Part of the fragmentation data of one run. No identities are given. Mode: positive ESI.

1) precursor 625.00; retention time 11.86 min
201.047 | 193; 279.095 | 202; 471.366 | 193; 523.362 | 750; 524.365 | 202; 545.345 | 150; 554.372 | 999; 554.874 | 614; 555.374 | 220; 559.132 | 188

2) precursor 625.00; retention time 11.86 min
201.047 | 212; 279.095 | 230; 471.365 | 205; 523.361 | 911; 524.364 | 280; 554.371 | 999; 554.873 | 570; 555.373 | 210; 559.133 | 389; 560.133 | 161

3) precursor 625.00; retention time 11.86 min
279.094 | 206; 471.366 | 236; 523.361 | 999; 524.365 | 269; 554.371 | 991; 554.874 | 568; 555.374 | 193; 559.132 | 739; 560.133 | 356; 561.131 | 243

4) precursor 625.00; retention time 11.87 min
201.047 | 162; 279.094 | 190; 471.366 | 190; 523.362 | 693; 524.365 | 192; 554.371 | 683; 554.874 | 420; 559.132 | 999; 560.133 | 474; 561.131 | 344

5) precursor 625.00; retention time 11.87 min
201.048 | 106; 279.094 | 113; 471.366 | 131; 523.362 | 333; 554.372 | 430; 554.873 | 230; 559.133 | 999; 560.133 | 474; 561.131 | 347; 562.132 | 114

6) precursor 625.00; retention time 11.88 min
267.000 | 92; 355.071 | 89; 471.366 | 91; 523.361 | 176; 554.372 | 294; 554.873 | 164; 559.133 | 999; 560.133 | 479; 561.131 | 341; 562.131 | 120

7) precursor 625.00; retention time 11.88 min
267.000 | 89; 334.311 | 127; 355.071 | 93; 523.361 | 122; 554.371 | 218; 554.873 | 119; 559.132 | 999; 560.133 | 480; 561.130 | 353; 562.131 | 125

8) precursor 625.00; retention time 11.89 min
334.311 | 273; 355.071 | 95; 494.566 | 158; 523.361 | 135; 554.371 | 174; 554.873 | 99; 559.132 | 999; 560.133 | 494; 561.131 | 357; 562.131 | 121

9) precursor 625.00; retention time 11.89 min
334.311 | 580; 335.315 | 139; 494.567 | 286; 495.570 | 99; 523.361 | 222; 554.371 | 163; 559.132 | 999; 560.133 | 476; 561.131 | 352; 562.131 | 120

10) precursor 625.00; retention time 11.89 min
334.311 | 999; 335.315 | 235; 494.566 | 380; 495.570 | 129; 523.361 | 347; 554.371 | 134; 559.132 | 888; 560.133 | 422; 561.131 | 311; 562.131 | 105

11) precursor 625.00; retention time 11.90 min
334.312 | 999; 335.315 | 252; 494.567 | 310; 495.570 | 107; 523.362 | 395; 524.365 | 114; 554.371 | 93; 559.132 | 546; 560.133 | 262; 561.131 | 194

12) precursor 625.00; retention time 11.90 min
334.312 | 999; 335.315 | 286; 494.567 | 262; 495.570 | 87; 523.362 | 443; 524.365 | 129; 545.345 | 83; 559.133 | 370; 560.133 | 183; 561.131 | 128

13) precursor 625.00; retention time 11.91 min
334.312 | 999; 335.315 | 299; 494.567 | 210; 495.571 | 74; 523.361 | 485; 524.365 | 142; 545.344 | 87; 559.132 | 273; 560.133 | 127; 561.131 | 94

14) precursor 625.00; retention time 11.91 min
334.312 | 999; 335.315 | 298; 483.369 | 68; 494.567 | 188; 523.361 | 527; 524.365 | 149; 545.343 | 93; 559.132 | 201; 560.133 | 94; 561.131 | 71

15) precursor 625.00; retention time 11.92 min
95.086 | 58; 334.311 | 999; 335.315 | 262; 483.369 | 66; 494.567 | 168; 523.361 | 503; 524.365 | 140; 545.344 | 91; 559.132 | 151; 560.133 | 77

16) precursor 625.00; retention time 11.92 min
334.312 | 999; 335.315 | 230; 483.369 | 64; 494.567 | 166; 495.570 | 60; 523.361 | 488; 524.365 | 140; 545.344 | 92; 554.372 | 68; 559.132 | 119

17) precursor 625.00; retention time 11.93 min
201.047 | 94; 334.311 | 999; 335.314 | 220; 494.567 | 211; 523.362 | 509; 524.365 | 138; 545.344 | 91; 554.371 | 107; 559.132 | 104; 594.447 | 110

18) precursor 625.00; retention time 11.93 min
201.047 | 188; 279.095 | 181; 334.312 | 999; 335.315 | 204; 494.567 | 334; 495.570 | 102; 523.362 | 531; 524.365 | 143; 554.371 | 194; 594.446 | 250

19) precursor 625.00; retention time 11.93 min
100.076 | 244; 201.047 | 424; 279.094 | 386; 334.311 | 999; 335.315 | 232; 427.340 | 271; 494.567 | 558; 523.361 | 533; 554.371 | 398; 594.446 | 663

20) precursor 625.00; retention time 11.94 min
100.076 | 370; 201.047 | 656; 279.094 | 657; 332.295 | 533; 334.311 | 579; 427.340 | 427; 494.567 | 606; 523.361 | 306; 554.372 | 553; 594.447 | 999

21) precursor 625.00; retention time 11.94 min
100.076 | 325; 201.047 | 515; 279.094 | 592; 332.295 | 999; 334.310 | 269; 427.340 | 469; 494.566 | 429; 554.370 | 359; 594.446 | 764; 603.444 | 308

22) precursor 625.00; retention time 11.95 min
100.076 | 203; 201.047 | 317; 279.094 | 301; 332.296 | 999; 333.299 | 227; 427.340 | 369; 554.371 | 222; 559.421 | 211; 594.447 | 402; 603.446 | 256

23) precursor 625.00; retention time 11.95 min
100.076 | 130; 201.047 | 203; 279.094 | 227; 310.312 | 131; 332.296 | 999; 333.299 | 232; 427.340 | 285; 559.421 | 186; 594.446 | 181; 603.445 | 261

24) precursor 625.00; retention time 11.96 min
100.076 | 123; 201.047 | 170; 279.095 | 187; 332.295 | 999; 333.299 | 243; 427.340 | 254; 471.366 | 139; 515.393 | 109; 559.420 | 198; 603.444 | 228

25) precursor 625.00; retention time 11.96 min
201.047 | 150; 279.094 | 162; 332.296 | 999; 333.299 | 236; 383.313 | 132; 427.340 | 259; 471.366 | 166; 515.393 | 155; 559.419 | 207; 603.445 | 199

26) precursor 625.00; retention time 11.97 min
201.047 | 147; 279.094 | 147; 332.295 | 999; 333.298 | 219; 383.314 | 170; 427.340 | 324; 471.366 | 227; 515.392 | 213; 559.419 | 270; 603.446 | 226

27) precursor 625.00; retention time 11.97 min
201.047 | 186; 279.094 | 213; 332.296 | 999; 333.299 | 221; 383.314 | 254; 427.340 | 459; 471.366 | 375; 515.393 | 344; 559.419 | 350; 603.445 | 243

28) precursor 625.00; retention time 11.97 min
201.047 | 260; 279.094 | 255; 332.295 | 999; 333.299 | 214; 383.314 | 348; 427.340 | 699; 471.366 | 624; 515.393 | 522; 559.419 | 474; 603.444 | 250

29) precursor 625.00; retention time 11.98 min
201.047 | 335; 279.094 | 377; 310.310 | 240; 332.296 | 853; 383.314 | 487; 427.340 | 999; 471.366 | 976; 515.392 | 793; 559.419 | 590; 603.444 | 262

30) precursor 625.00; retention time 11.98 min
201.047 | 378; 279.095 | 405; 310.311 | 243; 332.296 | 492; 334.311 | 318; 383.314 | 409; 427.340 | 999; 471.367 | 978; 515.392 | 759; 559.420 | 482

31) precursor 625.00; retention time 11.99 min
201.047 | 378; 279.094 | 377; 332.296 | 265; 334.311 | 565; 372.145 | 253; 383.315 | 348; 427.340 | 999; 471.366 | 958; 515.393 | 715; 559.420 | 395

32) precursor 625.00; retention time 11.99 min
201.047 | 492; 279.094 | 578; 316.084 | 364; 334.311 | 937; 372.145 | 361; 383.313 | 301; 427.339 | 999; 471.365 | 983; 515.392 | 608; 559.420 | 362

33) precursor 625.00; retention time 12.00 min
201.047 | 470; 279.094 | 498; 316.083 | 284; 334.311 | 999; 372.146 | 330; 427.340 | 719; 471.366 | 682; 475.376 | 267; 515.392 | 412; 605.407 | 269

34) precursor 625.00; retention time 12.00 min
100.076 | 283; 201.047 | 514; 279.094 | 579; 284.296 | 400; 334.311 | 999; 372.145 | 248; 427.340 | 527; 471.366 | 456; 475.377 | 297; 605.409 | 270

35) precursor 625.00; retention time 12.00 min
100.076 | 338; 201.047 | 629; 279.094 | 610; 284.296 | 933; 334.311 | 999; 427.340 | 427; 471.367 | 343; 475.376 | 356; 531.394 | 266; 605.408 | 370

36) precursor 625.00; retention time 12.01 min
100.076 | 175; 201.047 | 316; 279.094 | 341; 284.295 | 999; 285.298 | 202; 334.311 | 390; 427.340 | 186; 475.376 | 173; 531.394 | 153; 605.407 | 207

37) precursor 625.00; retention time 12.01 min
100.076 | 107; 201.047 | 196; 279.094 | 201; 284.295 | 999; 285.299 | 173; 334.311 | 145; 375.324 | 98; 475.375 | 100; 495.365 | 90; 605.407 | 126

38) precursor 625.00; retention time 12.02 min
100.076 | 69; 201.047 | 115; 279.095 | 137; 284.296 | 999; 285.299 | 189; 375.324 | 76; 475.377 | 54; 495.367 | 67; 583.392 | 64; 605.408 | 94

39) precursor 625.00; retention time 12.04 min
100.076 | 53; 201.047 | 92; 279.094 | 96; 284.295 | 999; 285.299 | 191; 443.335 | 39; 583.393 | 101; 583.895 | 49; 605.406 | 84; 605.906 | 48

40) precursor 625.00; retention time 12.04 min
100.076 | 70; 201.047 | 108; 279.094 | 125; 284.296 | 999; 285.299 | 190; 583.393 | 153; 583.895 | 83; 605.407 | 121; 605.907 | 69; 617.461 | 62

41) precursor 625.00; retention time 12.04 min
100.076 | 120; 201.047 | 193; 279.094 | 220; 284.296 | 999; 285.299 | 179; 549.378 | 92; 583.392 | 280; 583.894 | 166; 605.407 | 186; 617.461 | 104

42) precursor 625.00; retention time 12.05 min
100.076 | 219; 201.047 | 390; 279.094 | 382; 284.296 | 999; 549.376 | 192; 583.392 | 555; 583.894 | 344; 605.408 | 348; 605.907 | 179; 617.459 | 196

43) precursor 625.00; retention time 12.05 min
100.076 | 295; 201.047 | 570; 279.094 | 564; 284.296 | 791; 549.376 | 247; 583.392 | 999; 583.893 | 623; 605.407 | 488; 605.908 | 275; 617.463 | 311

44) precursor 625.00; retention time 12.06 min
100.076 | 270; 201.047 | 502; 279.095 | 526; 284.296 | 294; 332.296 | 235; 583.392 | 999; 583.894 | 588; 605.406 | 430; 605.906 | 236; 617.461 | 260

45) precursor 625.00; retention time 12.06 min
100.076 | 257; 201.047 | 441; 279.094 | 443; 332.295 | 215; 583.392 | 999; 583.893 | 616; 584.397 | 205; 605.407 | 346; 605.908 | 210; 617.459 | 260

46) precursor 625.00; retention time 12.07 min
100.077 | 241; 201.047 | 425; 279.095 | 413; 443.338 | 174; 448.212 | 175; 583.392 | 999; 583.895 | 636; 584.396 | 230; 605.408 | 340; 617.459 | 239

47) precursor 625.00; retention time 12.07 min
100.076 | 180; 201.047 | 356; 279.094 | 367; 308.295 | 146; 448.211 | 147; 583.393 | 999; 583.894 | 575; 584.396 | 209; 605.405 | 240; 617.461 | 226

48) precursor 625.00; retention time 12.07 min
100.076 | 179; 201.047 | 302; 279.095 | 347; 308.295 | 159; 448.211 | 141; 583.392 | 999; 583.894 | 601; 584.395 | 223; 605.406 | 228; 617.460 | 179

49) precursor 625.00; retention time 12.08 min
100.076 | 152; 201.047 | 300; 279.095 | 310; 308.296 | 141; 448.211 | 161; 583.392 | 999; 583.894 | 637; 584.395 | 235; 605.406 | 211; 617.460 | 167

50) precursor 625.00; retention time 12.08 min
100.076 | 149; 201.047 | 232; 279.094 | 259; 367.191 | 112; 448.212 | 158; 583.392 | 999; 583.894 | 608; 584.396 | 216; 605.406 | 169; 617.462 | 150

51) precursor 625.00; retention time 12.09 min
100.076 | 143; 124.088 | 101; 201.047 | 250; 279.094 | 256; 448.211 | 143; 583.392 | 999; 583.894 | 628; 584.396 | 217; 605.407 | 167; 617.461 | 140

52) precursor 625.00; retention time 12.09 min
100.076 | 120; 201.047 | 199; 279.094 | 239; 367.191 | 94; 448.212 | 154; 583.392 | 999; 583.894 | 588; 584.396 | 218; 605.406 | 117; 617.461 | 126

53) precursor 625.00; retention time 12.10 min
100.076 | 120; 201.047 | 219; 279.094 | 237; 443.337 | 96; 448.212 | 166; 583.393 | 999; 583.894 | 611; 584.396 | 230; 605.408 | 114; 617.462 | 109

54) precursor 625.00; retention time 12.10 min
100.076 | 111; 201.047 | 224; 279.094 | 230; 298.311 | 102; 448.211 | 152; 583.392 | 999; 583.894 | 593; 584.395 | 212; 605.406 | 92; 617.462 | 114

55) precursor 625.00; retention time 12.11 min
100.076 | 117; 201.047 | 209; 279.094 | 215; 298.311 | 110; 448.212 | 187; 573.435 | 89; 583.393 | 999; 583.894 | 599; 584.396 | 218; 617.462 | 97

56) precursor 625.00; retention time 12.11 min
100.076 | 97; 201.047 | 196; 279.094 | 212; 298.312 | 99; 448.211 | 161; 573.436 | 96; 583.392 | 999; 583.894 | 630; 584.396 | 231; 617.462 | 89

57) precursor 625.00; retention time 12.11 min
100.076 | 109; 201.047 | 187; 279.094 | 200; 443.336 | 75; 448.211 | 173; 573.435 | 101; 583.393 | 999; 583.895 | 592; 584.395 | 216; 617.461 | 76

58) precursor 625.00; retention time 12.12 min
100.076 | 105; 201.047 | 208; 279.094 | 205; 448.211 | 177; 487.365 | 80; 573.435 | 108; 583.392 | 999; 583.894 | 599; 584.395 | 220; 617.463 | 86

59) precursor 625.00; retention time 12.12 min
100.076 | 110; 201.047 | 216; 279.094 | 214; 443.336 | 84; 448.211 | 170; 549.488 | 89; 573.435 | 127; 583.393 | 999; 583.894 | 632; 584.395 | 198

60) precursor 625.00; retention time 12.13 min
100.076 | 112; 201.047 | 191; 279.094 | 193; 448.210 | 192; 487.364 | 82; 549.489 | 95; 573.434 | 128; 583.392 | 999; 583.894 | 623; 584.395 | 222

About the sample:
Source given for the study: cover crops
Study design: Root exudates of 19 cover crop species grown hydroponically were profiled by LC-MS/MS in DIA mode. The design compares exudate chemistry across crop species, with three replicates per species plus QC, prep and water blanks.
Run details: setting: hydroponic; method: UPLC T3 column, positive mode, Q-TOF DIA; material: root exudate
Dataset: CoverCrop RootExudates LCMS/MS DIA
